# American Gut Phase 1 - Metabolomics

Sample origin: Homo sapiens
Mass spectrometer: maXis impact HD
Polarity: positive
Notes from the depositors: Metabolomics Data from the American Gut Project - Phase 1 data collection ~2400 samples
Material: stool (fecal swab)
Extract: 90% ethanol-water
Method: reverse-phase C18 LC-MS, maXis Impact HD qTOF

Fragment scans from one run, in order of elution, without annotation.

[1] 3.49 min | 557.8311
Dominant, >25% at m/z 89.0580; 133.0831; 177.1105; 188.1030; 221.1363; 232.1287; 546.8424; 549.3174; 549.8190; 557.8306.

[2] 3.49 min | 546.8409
Intermediate, 5-25% at m/z 166.0880; 199.1274; 221.1401; 243.1496; 265.1577; 538.3218.
Dominant, >25% at m/z 89.0578; 133.0840; 177.1115; 545.2864.

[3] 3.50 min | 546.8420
Intermediate, 5-25% at m/z 144.0770; 166.0898; 188.0998; 210.1169; 538.8293.
Dominant, >25% at m/z 89.0570; 133.0830; 177.1108; 221.1347; 545.2861.

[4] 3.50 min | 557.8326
Dominant, >25% at m/z 89.0577; 133.0838; 166.0889; 177.1110; 221.1363; 254.1390; 546.8371; 547.3446; 549.3241; 549.8182.

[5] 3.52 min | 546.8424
Intermediate, 5-25% at m/z 155.0967; 199.1252; 210.1151; 243.1531; 265.1662.
Dominant, >25% at m/z 89.0578; 133.0828; 177.1079; 221.1364; 545.2865.

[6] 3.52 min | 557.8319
Intermediate, 5-25% at m/z 155.0968; 210.1152; 221.1384; 550.3191; 555.8608.
Dominant, >25% at m/z 89.0577; 133.0836; 177.1101; 549.3211; 557.8267.

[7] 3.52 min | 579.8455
Intermediate, 5-25% at m/z 221.1359.
Dominant, >25% at m/z 89.0573; 133.0846; 177.1102; 210.1172; 254.1453; 568.8538; 571.3328; 571.8322; 579.8480.

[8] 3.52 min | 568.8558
Intermediate, 5-25% at m/z 117.0883; 144.0727; 177.1075; 188.1005; 199.1264; 221.1342; 568.8561.
Dominant, >25% at m/z 89.0571; 133.0834; 567.3049.

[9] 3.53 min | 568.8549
Intermediate, 5-25% at m/z 144.0747; 188.1027; 221.1337; 232.1278; 265.1631; 560.3438.
Dominant, >25% at m/z 89.0576; 133.0838; 177.1103; 567.2943.

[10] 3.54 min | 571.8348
Intermediate, 5-25% at m/z 166.0880; 188.1013; 210.1170; 221.1364; 232.1268; 254.1420; 569.3178.
Dominant, >25% at m/z 89.0572; 133.0848; 177.1099.

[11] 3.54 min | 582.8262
Intermediate, 5-25% at m/z 177.1122; 210.1163; 571.8301; 579.3121.
Dominant, >25% at m/z 89.0568; 133.0844; 571.3349; 579.8467; 580.3504; 582.8270.

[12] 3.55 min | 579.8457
Intermediate, 5-25% at m/z 144.0774; 571.8351; 577.3610.
Dominant, >25% at m/z 89.0579; 133.0837; 177.1103; 568.8552; 569.3608; 571.3340; 579.8450.

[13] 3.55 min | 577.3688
Intermediate, 5-25% at m/z 103.0375; 232.1329.
Dominant, >25% at m/z 89.0570; 133.0833; 144.0747; 177.1089; 221.1379; 568.8528; 571.3350; 577.3639.

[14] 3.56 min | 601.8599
Dominant, >25% at m/z 89.0571; 133.0834; 144.0726; 177.1104; 590.8696; 591.3661; 593.3550; 593.8504; 599.3818; 601.8624.

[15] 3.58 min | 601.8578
Intermediate, 5-25% at m/z 599.8790.
Dominant, >25% at m/z 89.0571; 133.0835; 177.1096; 221.1348; 254.1412; 590.8709; 593.3462; 593.8477; 601.8567.

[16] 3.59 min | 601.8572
Intermediate, 5-25% at m/z 87.0404; 188.1015; 243.1509; 591.3641; 593.3502.
Dominant, >25% at m/z 89.0583; 133.0842; 177.1085; 221.1368; 601.8621.

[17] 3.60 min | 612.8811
Intermediate, 5-25% at m/z 87.0416; 155.0948; 166.0894; 210.1102; 221.1376; 612.8801.
Dominant, >25% at m/z 89.0566; 133.0837; 177.1101; 611.3304.

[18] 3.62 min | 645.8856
Intermediate, 5-25% at m/z 177.1118; 634.8934; 635.4038.
Dominant, >25% at m/z 89.0570; 133.0843; 637.3779; 637.8793; 643.4114; 643.9105; 645.8829.

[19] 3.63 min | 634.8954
Intermediate, 5-25% at m/z 87.0421; 155.0996; 199.1254; 508.1993.
Dominant, >25% at m/z 89.0573; 133.0828; 177.1088; 509.2131; 633.2958; 633.3378.

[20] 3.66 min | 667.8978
Intermediate, 5-25% at m/z 659.3929.
Dominant, >25% at m/z 89.0568; 133.0852; 177.1106; 656.9122; 657.4100; 657.9105; 659.8861; 665.4238; 667.8990.

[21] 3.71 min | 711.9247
Intermediate, 5-25% at m/z 89.0546; 209.0931.
Dominant, >25% at m/z 133.0891; 144.0761; 177.1094; 700.9207; 709.4023; 709.4506; 709.9412; 711.9238.

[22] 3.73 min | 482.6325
Intermediate, 5-25% at m/z 166.0903; 185.1189; 199.1190; 243.1519.
Dominant, >25% at m/z 89.0573; 133.0838; 155.0950; 177.1111; 215.1275; 221.1362.

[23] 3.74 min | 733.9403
Intermediate, 5-25% at m/z 151.0718; 255.1154; 722.9623; 726.4377.
Dominant, >25% at m/z 89.0590; 133.0823; 177.1125; 731.4612; 731.9620; 733.9435.

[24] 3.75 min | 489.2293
Intermediate, 5-25% at m/z 80.0533; 102.0632; 144.0719; 155.0974; 168.1060; 221.1377.
Dominant, >25% at m/z 89.0583; 133.0834; 177.1106; 489.2310.

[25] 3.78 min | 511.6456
Minor, <5% at m/z 125.0956.
Intermediate, 5-25% at m/z 89.0571; 133.0841; 177.1112; 216.1320; 259.1525; 303.1764; 479.2839; 497.2944.
Dominant, >25% at m/z 215.1249.

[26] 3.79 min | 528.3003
Intermediate, 5-25% at m/z 166.0877; 221.1347; 232.1247; 525.9540; 526.2791.
Dominant, >25% at m/z 89.0573; 133.0828; 177.1109; 215.1270; 528.2991.

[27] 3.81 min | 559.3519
Intermediate, 5-25% at m/z 89.0570; 133.0854; 216.1293; 259.1534; 303.1790; 523.3113; 541.3212; 542.3246; 559.3521.
Dominant, >25% at m/z 215.1264.

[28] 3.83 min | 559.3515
Intermediate, 5-25% at m/z 89.0571; 133.0822; 216.1273; 259.1530; 303.1786; 523.3109; 541.3231; 542.3237; 559.3517.
Dominant, >25% at m/z 215.1257.

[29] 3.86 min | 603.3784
Minor, <5% at m/z 586.3508.
Intermediate, 5-25% at m/z 89.0571; 133.0841; 216.1300; 259.1529; 303.1783; 567.3377; 585.3459; 603.3807.
Dominant, >25% at m/z 215.1260.

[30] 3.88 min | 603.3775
Intermediate, 5-25% at m/z 89.0562; 133.0834; 216.1296; 259.1537; 303.1781; 347.2027; 567.3391; 585.3480; 603.3784.
Dominant, >25% at m/z 215.1258.

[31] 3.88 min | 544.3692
Intermediate, 5-25% at m/z 89.0577; 133.0832; 183.1350; 202.1493; 215.1267; 221.1401; 528.3476.
Dominant, >25% at m/z 201.1475; 527.3472; 544.3683.

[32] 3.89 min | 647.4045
Intermediate, 5-25% at m/z 89.0578; 133.0836; 216.1289; 259.1527; 303.1788; 611.3624; 629.3765; 630.3787; 647.4043.
Dominant, >25% at m/z 215.1261.

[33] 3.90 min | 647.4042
Minor, <5% at m/z 347.2042.
Intermediate, 5-25% at m/z 89.0577; 133.0836; 216.1290; 259.1525; 303.1797; 611.3633; 629.3773; 647.4067.
Dominant, >25% at m/z 215.1263.

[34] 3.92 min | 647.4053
Intermediate, 5-25% at m/z 89.0579; 133.0832; 216.1291; 259.1512; 303.1784; 347.2062; 611.3640; 629.3715.
Dominant, >25% at m/z 215.1263; 647.4053.

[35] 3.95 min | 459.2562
Minor, <5% at m/z 84.0425; 328.1787; 419.1362.
Intermediate, 5-25% at m/z 89.0583; 115.0731; 130.0506; 148.0571; 177.1112; 199.1305.
Dominant, >25% at m/z 459.2531.

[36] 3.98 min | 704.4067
Intermediate, 5-25% at m/z 85.0272; 89.0549; 131.0653; 133.0812; 177.1120; 298.1739; 361.1834.
Dominant, >25% at m/z 185.1141; 215.1260; 704.4020.

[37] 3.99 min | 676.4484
Intermediate, 5-25% at m/z 87.0418; 301.1601; 659.4121; 673.4052.
Dominant, >25% at m/z 89.0571; 133.0836; 183.1353; 201.1457; 215.1265; 676.4463.

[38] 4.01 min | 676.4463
Intermediate, 5-25% at m/z 133.0844; 139.1092; 202.1500; 215.1279; 343.1628; 659.4276.
Dominant, >25% at m/z 89.0562; 183.1352; 201.1470; 676.4501.

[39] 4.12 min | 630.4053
Minor, <5% at m/z 133.0828; 134.0875; 596.3649.
Intermediate, 5-25% at m/z 89.0568; 131.0675; 177.1090; 200.1337; 595.3691.
Dominant, >25% at m/z 199.1304; 630.4077.

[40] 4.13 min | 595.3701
Intermediate, 5-25% at m/z 89.0580; 109.1003; 133.0827; 188.1021; 200.1365; 243.1573; 331.2077.
Dominant, >25% at m/z 199.1310; 592.3411; 593.3404.

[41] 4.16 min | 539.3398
Intermediate, 5-25% at m/z 130.0488; 211.1458; 227.1392.
Dominant, >25% at m/z 148.0575; 319.2415; 337.2516; 484.3036; 485.3070; 502.3125; 520.3253.

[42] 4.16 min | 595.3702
Minor, <5% at m/z 103.0427; 331.2042; 349.1185.
Intermediate, 5-25% at m/z 115.0763; 133.0841; 200.1383; 244.1690; 592.3387; 593.3322.
Dominant, >25% at m/z 199.1313.

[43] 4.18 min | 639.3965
Intermediate, 5-25% at m/z 89.0565; 155.0988; 200.1358; 229.1456; 243.1556; 331.2050; 639.3930.
Dominant, >25% at m/z 199.1316; 636.3586; 637.3666.

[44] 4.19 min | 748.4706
Intermediate, 5-25% at m/z 211.1341; 230.1432; 241.1338; 301.1551; 513.7396; 590.8281; 745.3899.
Dominant, >25% at m/z 229.1416; 273.1635; 748.4667.

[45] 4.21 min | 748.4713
Intermediate, 5-25% at m/z 89.0567; 133.0852; 139.1105; 171.1167; 273.1630; 274.1756; 301.1530.
Dominant, >25% at m/z 229.1420; 317.1889; 748.4601.

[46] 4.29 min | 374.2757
Intermediate, 5-25% at m/z 119.0835; 133.1002; 145.0996; 147.1149; 161.1306; 337.2532.
Dominant, >25% at m/z 247.1676; 355.2620; 356.2623; 374.2767.

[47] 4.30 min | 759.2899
Intermediate, 5-25% at m/z 199.1309; 298.1256; 299.1368; 339.1355; 473.1539; 583.2480; 584.2537; 741.2851.
Dominant, >25% at m/z 297.1224; 759.2855.

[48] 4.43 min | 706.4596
Minor, <5% at m/z 114.0897; 157.0939; 221.1346; 703.3735.
Intermediate, 5-25% at m/z 89.0574; 133.0846; 177.1130; 275.1838.
Dominant, >25% at m/z 143.1041; 706.4657.

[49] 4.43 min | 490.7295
Dominant, >25% at m/z 219.0174; 237.0277; 279.0396; 326.1321; 397.1850; 397.6838; 470.2182; 470.7165; 471.2212; 484.2104.

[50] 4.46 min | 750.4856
Intermediate, 5-25% at m/z 89.0568; 133.0807; 144.1073; 733.4606; 734.4720; 747.4903; 748.4215; 748.4614.
Dominant, >25% at m/z 143.1058; 750.4908.

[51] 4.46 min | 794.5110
Intermediate, 5-25% at m/z 89.0577; 243.1506; 375.2181; 417.2406; 663.5844; 791.2826; 792.2986.
Dominant, >25% at m/z 133.0825; 143.1046; 794.5103.

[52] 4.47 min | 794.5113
Intermediate, 5-25% at m/z 87.0440; 133.0844; 177.1110; 237.0685; 322.1448; 777.4703; 791.2645; 792.4567.
Dominant, >25% at m/z 143.1058; 794.5102.

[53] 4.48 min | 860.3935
Intermediate, 5-25% at m/z 133.0843; 237.0745; 430.1226; 473.1446; 619.1813; 843.3517; 856.4818.
Dominant, >25% at m/z 385.0899; 429.1199; 860.3978.

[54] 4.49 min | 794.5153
Intermediate, 5-25% at m/z 149.0910; 173.1313; 278.1694; 377.7276; 509.7095; 591.1172; 652.1423; 667.3414.
Dominant, >25% at m/z 143.1056; 794.5110.

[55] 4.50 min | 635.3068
Intermediate, 5-25% at m/z 160.0779; 180.1002; 199.1276; 210.1240; 343.1266; 346.1447; 633.3453.
Dominant, >25% at m/z 345.1447; 510.2275; 635.3079.

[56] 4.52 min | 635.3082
Intermediate, 5-25% at m/z 89.0562; 180.0992; 299.1366; 303.1671; 346.1495; 511.2276; 632.3937; 633.3355.
Dominant, >25% at m/z 345.1427; 635.3079.

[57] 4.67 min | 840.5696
Minor, <5% at m/z 357.2707; 465.2531; 632.9149.
Intermediate, 5-25% at m/z 355.2630; 356.2659; 373.2721; 432.2792; 449.2864; 840.5687.
Dominant, >25% at m/z 431.2760.

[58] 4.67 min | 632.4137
Intermediate, 5-25% at m/z 411.2191; 429.2298; 466.2535; 483.2606.
Dominant, >25% at m/z 355.2612; 356.2654; 373.2727; 447.2434; 465.2528; 632.4133.

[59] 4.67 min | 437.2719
Intermediate, 5-25% at m/z 185.1302; 245.1469; 296.0158; 391.1443; 409.1206; 410.1796; 427.1962.
Dominant, >25% at m/z 355.2626; 356.2678; 409.1796.

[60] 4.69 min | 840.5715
Minor, <5% at m/z 357.2686; 374.2755; 632.4111.
Intermediate, 5-25% at m/z 355.2620; 356.2657; 373.2743; 432.2801; 449.2867; 840.5699.
Dominant, >25% at m/z 431.2759.
